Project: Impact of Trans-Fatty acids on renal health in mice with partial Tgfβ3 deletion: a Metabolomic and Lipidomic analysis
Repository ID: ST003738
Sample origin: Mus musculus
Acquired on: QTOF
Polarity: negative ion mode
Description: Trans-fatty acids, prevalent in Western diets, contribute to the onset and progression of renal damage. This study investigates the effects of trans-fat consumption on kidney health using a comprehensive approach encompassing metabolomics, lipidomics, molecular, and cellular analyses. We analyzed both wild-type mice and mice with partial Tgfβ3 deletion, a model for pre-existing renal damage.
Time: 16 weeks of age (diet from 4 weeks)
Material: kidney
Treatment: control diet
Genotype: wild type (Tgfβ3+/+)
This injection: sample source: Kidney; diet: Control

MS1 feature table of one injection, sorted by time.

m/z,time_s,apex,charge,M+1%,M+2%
394.976,2013,2.6e3,-,-,-
204.894,2013,2.5e3,-,-,-
92.902,2013,2.5e3,-,-,-
650.967,2013,2.4e3,-,-,-
213.916,2013,2.3e3,-,-,-
451.970,2013,2.3e3,-,-,-
211.919,2013,2.2e3,-,-,-
368.052,2013,2.1e3,-,-,-
258.984,2013,2.0e3,-,-,-
328.843,2013,1.8e3,-,-,-
198.893,2013,1.7e3,-,-,-
1019.956,2013,1.6e3,-,-,-
201.895,2013,1.5e3,-,-,-
89.919,2013,1.5e3,-,-,-
456.795,2013,1.4e3,-,-,-
120.898,2013,1.2e3,-,-,-
235.859,2014,3.1e3,-,-,-
199.899,2014,3.0e3,-,-,-
187.862,2014,2.9e3,-,-,-
146.869,2014,2.6e3,-,-,-
240.855,2014,2.6e3,-,-,-
600.969,2014,2.6e3,-,-,-
700.963,2014,2.5e3,-,-,-
200.991,2014,2.1e3,-,-,-
95.953,2014,1.9e3,-,-,-
750.958,2014,1.8e3,-,-,-
451.871,2014,1.7e3,-,-,-
377.949,2014,1.7e3,-,-,-
171.820,2014,1.6e3,-,-,-
109.904,2014,1.4e3,-,-,-
264.999,2014,1.4e3,-,-,-
139.008,2014,1.3e3,-,-,-
93.035,2014,1.3e3,-,-,-
545.969,2014,1.2e3,-,-,-
207.834,2015,3.9e3,-,-,-
233.861,2015,3.8e3,-,-,-
183.923,2015,3.7e3,-,-,-
166.866,2015,3.5e3,-,-,-
123.902,2015,3.1e3,-,-,-
124.890,2015,3.1e3,-,-,-
297.827,2015,3.0e3,-,-,-
293.901,2015,2.8e3,-,-,-
182.916,2015,2.8e3,-,-,-
367.918,2015,2.4e3,-,-,-
107.907,2015,2.4e3,-,-,-
197.890,2015,2.2e3,-,-,-
226.923,2015,2.1e3,-,-,-
337.205,2015,1.8e3,-,-,-
218.986,2015,1.7e3,-,-,-
153.901,2015,1.6e3,-,-,-
243.890,2015,1.6e3,-,-,-
275.906,2015,1.5e3,-,-,-
209.832,2015,1.5e3,-,-,-
210.892,2015,1.3e3,-,-,-
303.930,2015,1.3e3,-,-,-
397.227,2015,1.3e3,-,-,-
301.932,2016,3.4e3,-,-,-
447.974,2016,2.6e3,1,33,55
227.913,2016,2.5e3,-,-,-
838.940,2016,1.7e3,-,-,-
257.938,2016,1.4e3,-,-,-
371.958,2016,1.2e3,-,-,-
252.938,2016,1.0e3,-,-,-
426.969,2017,3.1e3,-,-,-
122.931,2017,2.8e3,-,-,-
400.973,2017,1.5e3,-,-,-
323.129,2018,1.5e3,-,-,-
324.892,2018,1.4e3,-,-,-
100.969,2018,1.2e3,-,-,-
353.202,2019,2.9e3,-,-,-
202.929,2019,2.6e3,-,-,-
303.862,2019,2.0e3,-,-,-
117.936,2019,1.7e3,-,-,-
140.900,2019,1.2e3,-,-,-
297.153,2020,3.7e3,-,-,-
123.005,2020,3.5e3,-,-,-
366.906,2020,2.8e3,-,-,-
270.972,2020,1.7e3,-,-,-
269.131,2020,1.6e3,-,-,-
444.010,2020,1.3e3,-,-,-
218.981,2020,1.3e3,-,-,-
152.960,2020,1.1e3,-,-,-
186.879,2020,1.0e3,-,-,-
327.972,2021,1.3e3,-,-,-
326.830,2021,1.2e3,-,-,-
198.966,2022,3.0e3,-,-,-
253.921,2022,2.3e3,-,-,-
451.804,2022,1.7e3,-,-,-
177.974,2022,1.3e3,-,-,-
638.953,2023,2.6e3,-,-,-
224.965,2023,2.1e3,-,-,-
420.791,2023,1.9e3,1,45,-
132.941,2023,1.9e3,-,-,-
282.011,2023,1.9e3,-,-,-
274.862,2023,1.5e3,-,-,-
538.959,2024,2.4e3,-,-,-
244.972,2024,2.3e3,-,-,-
207.975,2024,2.0e3,-,-,-
488.963,2024,1.9e3,-,-,-
688.949,2025,3.2e3,-,-,-
738.947,2025,3.2e3,-,-,-
588.957,2025,2.3e3,-,-,-
438.966,2025,2.1e3,-,-,-
224.908,2025,1.6e3,-,-,-
172.881,2025,1.6e3,-,-,-
253.999,2025,1.3e3,-,-,-
388.970,2025,1.3e3,-,-,-
554.738,2025,1.1e3,-,-,-
105.014,2026,2.8e3,-,-,-
615.714,2026,2.4e3,-,-,-
183.008,2027,2.3e3,-,-,-
788.943,2027,2.1e3,-,-,-
228.000,2027,2.0e3,-,-,-
119.010,2027,1.9e3,-,-,-
195.026,2027,1.4e3,-,-,-
268.897,2028,1.3e3,-,-,-
137.987,2029,1.7e3,-,-,-
469.782,2030,2.9e3,-,-,-
207.991,2030,1.1e3,-,-,-
426.891,2031,1.9e3,-,-,-
225.002,2031,1.4e3,-,-,-
148.965,2031,1.3e3,-,-,-
206.918,2031,1.2e3,-,-,-
221.025,2032,1.9e3,-,-,-
323.902,2032,1.7e3,-,-,-
151.889,2032,1.4e3,-,-,-
297.903,2033,1.9e3,-,-,-
219.871,2033,1.4e3,-,-,-
192.956,2033,1.3e3,-,-,-
128.975,2034,2.2e3,-,-,-
395.781,2034,1.9e3,-,-,-
181.978,2035,2.0e3,-,-,-
102.934,2035,2.0e3,-,-,-
119.010,2035,1.7e3,-,-,-
242.948,2035,1.1e3,-,-,-
233.949,2036,1.4e3,-,-,-
155.989,2036,1.3e3,-,-,-
219.968,2037,3.4e3,-,-,-
281.967,2038,3.4e3,1,32,-
210.950,2038,1.5e3,-,-,-
182.915,2038,1.2e3,-,-,-
102.975,2040,1.8e3,-,-,-
230.956,2040,1.3e3,-,-,-
310.966,2042,3.3e3,-,-,-
283.008,2043,1.3e3,-,-,-
150.981,2044,1.8e3,-,-,-
311.963,2045,1.7e3,-,-,-
176.979,2045,1.1e3,-,-,-
209.006,2046,1.1e3,-,-,-
179.911,2047,1.4e3,-,-,-
221.967,2048,2.7e3,-,-,-
256.012,2049,2.6e3,-,-,-
184.951,2049,2.1e3,-,-,-
195.913,2049,1.1e3,-,-,-
229.011,2050,3.5e3,-,-,-
356.030,2051,3.4e3,-,-,-
256.953,2051,1.2e3,-,-,-
237.020,2055,1.4e3,-,-,-
193.030,2056,1.3e3,-,-,-
330.954,2056,1.0e3,-,-,-
278.853,2057,1.7e3,-,-,-
237.947,2058,1.3e3,-,-,-
256.934,2058,1.3e3,-,-,-
500.911,2058,1.3e3,-,-,-
544.967,2059,1.5e3,-,-,-
262.911,2059,1.3e3,-,-,-
303.031,2060,3.3e3,-,-,-
184.004,2060,1.5e3,-,-,-
237.978,2060,1.4e3,-,-,-
257.009,2061,1.6e3,-,-,-
307.969,2061,1.3e3,-,-,-
432.004,2061,1.1e3,-,-,-
149.908,2062,2.8e3,-,-,-
594.963,2062,2.1e3,-,-,-
239.905,2062,2.0e3,-,-,-
355.988,2063,3.1e3,-,-,-
400.973,2063,1.2e3,-,-,-
310.986,2064,1.3e3,-,-,-
222.969,2064,1.3e3,-,-,-
176.930,2064,1.0e3,-,-,-
200.998,2066,2.9e3,-,-,-
248.081,2067,2.7e3,2,40,-
431.005,2067,1.7e3,-,-,-
138.946,2067,1.2e3,-,-,-
430.008,2068,3.7e3,-,-,-
357.028,2068,2.3e3,-,-,-
225.026,2068,1.2e3,-,-,-
211.021,2070,3.3e3,1,18,-
221.969,2070,2.4e3,-,-,-
119.010,2070,1.5e3,-,-,-
156.997,2072,1.1e3,-,-,-
482.801,2074,1.3e3,-,-,-
239.060,2075,1.9e3,-,-,-
285.040,2075,1.8e3,-,-,-
398.034,2076,1.1e3,-,-,-
429.048,2077,2.0e3,-,-,-
371.005,2078,1.3e3,-,-,-
644.960,2079,2.7e3,-,-,-
330.954,2079,1.1e3,-,-,-
403.049,2080,3.5e3,-,-,-
